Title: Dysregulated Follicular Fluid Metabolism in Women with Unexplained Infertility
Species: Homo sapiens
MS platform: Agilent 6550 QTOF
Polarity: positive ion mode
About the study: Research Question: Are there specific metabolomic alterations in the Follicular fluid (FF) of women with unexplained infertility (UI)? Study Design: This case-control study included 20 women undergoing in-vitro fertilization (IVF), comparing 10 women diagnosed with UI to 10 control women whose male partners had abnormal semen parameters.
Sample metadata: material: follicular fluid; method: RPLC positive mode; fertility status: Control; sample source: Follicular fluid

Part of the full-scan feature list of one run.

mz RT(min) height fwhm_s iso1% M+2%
607.3867 14.47 2.6e3 243 - -
303.3038 14.47 2.2e3 46 - -
795.7205 14.52 6.3e3 233 - -
894.8363 14.52 4.8e3 218 - -
810.6697 14.52 3.6e3 144 - -
698.6223 14.52 3.5e3 226 - -
584.4674 14.52 3.1e3 253 - -
242.1273 14.52 2.8e3 205 - -
556.4384 14.52 2.5e3 235 - -
778.6851 14.52 2.1e3 156 - -
807.7202 14.60 4.0e3 233 - -
738.6542 14.60 2.8e3 213 - -
644.4961 14.60 2.7e3 217 - -
713.6433 14.66 8.5e3 243 39 -
281.2932 14.66 6.4e3 262 - -
311.3114 14.66 4.4e3 277 - -
476.3020 14.66 1.9e3 33 - -
783.7203 14.75 4.9e3 236 - -
730.6023 14.75 3.7e3 254 - -
257.1879 14.75 3.3e3 248 - -
726.6526 14.75 3.1e3 233 - -
554.4586 14.75 1.9e3 49 - -
740.6707 14.80 1.2e4 243 - -
809.7363 14.80 8.0e3 250 - -
769.7048 14.80 5.7e3 233 - -
568.5694 14.80 3.9e3 242 - -
686.5513 14.80 3.6e3 228 - -
283.2795 14.80 3.3e3 299 - -
715.5861 14.80 2.9e3 187 - -
512.4121 14.80 2.7e3 255 - -
620.4318 14.80 2.2e3 175 - -
820.7327 14.89 1.4e4 233 - -
846.7478 14.89 8.6e3 233 - -
893.8290 14.89 5.2e3 218 - -
792.7012 14.89 5.1e3 236 - -
917.8277 14.89 3.4e3 208 - -
658.5862 14.89 2.7e3 226 - -
910.7796 14.89 2.6e3 218 - -
897.7677 14.89 2.2e3 195 - -
965.9210 14.89 2.2e3 140 - -
